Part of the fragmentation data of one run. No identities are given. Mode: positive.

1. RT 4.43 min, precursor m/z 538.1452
281.0508 -> 1.00, 223.0631 -> 0.98, 538.1465 -> 0.53
207.0316 -> 0.50, 521.1179 -> 0.43, 299.0614 -> 0.18
297.0827 -> 0.14, 503.1061 -> 0.09, 415.0305 -> 0.07
190.9990 -> 0.04, 265.0192 -> 0.03, 225.0448 -> 0.03
478.3123 -> 0.03, 521.2058 -> 0.03, 521.1611 -> 0.02
326.9655 -> 0.02

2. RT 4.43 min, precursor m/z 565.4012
565.4018 -> 1.00, 427.3042 -> 0.15, 283.2003 -> 0.08
295.2102 -> 0.04, 157.0974 -> 0.04, 361.2438 -> 0.03
361.2660 -> 0.03, 547.3959 -> 0.03, 335.2358 -> 0.03
505.2090 -> 0.03, 183.1084 -> 0.02, 133.0989 -> 0.02
119.0821 -> 0.02, 257.1897 -> 0.02, 349.2572 -> 0.02
563.6114 -> 0.02, 485.3374 -> 0.02, 185.1242 -> 0.02
171.1155 -> 0.01, 145.1023 -> 0.01, 263.1740 -> 0.01
547.4818 -> 0.01

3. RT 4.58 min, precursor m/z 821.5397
821.5504 -> 1.00, 786.5099 -> 0.15, 762.4780 -> 0.11
638.4857 -> 0.11, 568.3410 -> 0.08, 350.1703 -> 0.06
761.4879 -> 0.03, 219.1725 -> 0.03, 804.5650 -> 0.03
804.4644 -> 0.02, 786.4758 -> 0.02, 637.4864 -> 0.01
184.0716 -> 0.01, 762.5263 -> 0.01, 512.2776 -> 0.01
512.2596 -> 0.01, 431.2620 -> 0.01

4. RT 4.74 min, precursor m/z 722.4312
722.4250 -> 1.00, 621.3089 -> 0.68, 102.1279 -> 0.21
509.1817 -> 0.05, 565.2504 -> 0.04

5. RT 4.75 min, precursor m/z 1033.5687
1033.5647 -> 1.00, 643.2869 -> 0.79, 413.2661 -> 0.33

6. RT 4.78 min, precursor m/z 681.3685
621.3096 -> 1.00, 565.2472 -> 0.33, 509.1850 -> 0.33
453.1225 -> 0.08, 335.1766 -> 0.08, 681.3732 -> 0.06
279.1146 -> 0.05, 271.2054 -> 0.04, 223.0513 -> 0.03

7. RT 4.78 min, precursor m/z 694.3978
694.3942 -> 1.00, 621.3102 -> 0.23, 579.5349 -> 0.22
74.0987 -> 0.07, 509.1767 -> 0.03, 335.1750 -> 0.01
184.0759 -> 0.01, 453.1184 -> 0.01, 509.1973 -> 0.01
407.2379 -> 0.01, 622.3100 -> 0.01, 579.4769 -> 0.01
565.2532 -> 0.01, 614.8206 -> 0.01, 565.2213 -> 0.01

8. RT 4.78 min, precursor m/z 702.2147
702.2137 -> 1.00, 355.0692 -> 0.59, 371.1008 -> 0.58
429.0874 -> 0.45, 445.1194 -> 0.37, 341.0168 -> 0.27
281.0504 -> 0.17, 266.9992 -> 0.13, 667.1775 -> 0.12
223.0641 -> 0.12, 297.0813 -> 0.09, 644.2963 -> 0.07
519.1417 -> 0.03, 207.0320 -> 0.03, 315.0931 -> 0.03
685.1833 -> 0.02, 147.0662 -> 0.02, 651.1387 -> 0.02
73.0474 -> 0.01, 415.0359 -> 0.01, 324.9842 -> 0.01
149.0433 -> 0.01

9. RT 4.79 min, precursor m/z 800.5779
782.5675 -> 1.00, 800.5783 -> 0.69, 184.0728 -> 0.21

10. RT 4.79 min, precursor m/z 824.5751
806.5684 -> 1.00, 824.5796 -> 0.90, 184.0731 -> 0.19

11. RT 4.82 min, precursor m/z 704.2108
704.2131 -> 1.00, 644.2964 -> 0.27, 357.0683 -> 0.22
373.0982 -> 0.22, 447.1189 -> 0.21, 431.0879 -> 0.20
355.0692 -> 0.19, 371.1021 -> 0.18, 669.1761 -> 0.13
356.0714 -> 0.11, 372.1039 -> 0.10, 343.0151 -> 0.09
445.1188 -> 0.09, 341.0173 -> 0.08, 429.0899 -> 0.08
446.1211 -> 0.08, 430.0903 -> 0.07, 281.0508 -> 0.07
223.0627 -> 0.07, 283.0489 -> 0.05, 268.9965 -> 0.04
342.0193 -> 0.04

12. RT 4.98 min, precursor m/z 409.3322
392.2924 -> 1.00, 149.0233 -> 0.91, 150.0255 -> 0.59
191.1093 -> 0.35, 151.0739 -> 0.31, 165.0894 -> 0.31
71.0902 -> 0.25, 177.0884 -> 0.25, 307.2167 -> 0.23
265.1762 -> 0.22, 205.1235 -> 0.19, 279.1948 -> 0.19
57.0733 -> 0.18, 391.3120 -> 0.18, 348.9825 -> 0.17
251.1655 -> 0.14, 85.1030 -> 0.13, 373.3152 -> 0.13
163.1119 -> 0.13, 358.7545 -> 0.13, 325.1802 -> 0.12
163.0770 -> 0.11

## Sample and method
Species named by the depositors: Homo sapiens
Study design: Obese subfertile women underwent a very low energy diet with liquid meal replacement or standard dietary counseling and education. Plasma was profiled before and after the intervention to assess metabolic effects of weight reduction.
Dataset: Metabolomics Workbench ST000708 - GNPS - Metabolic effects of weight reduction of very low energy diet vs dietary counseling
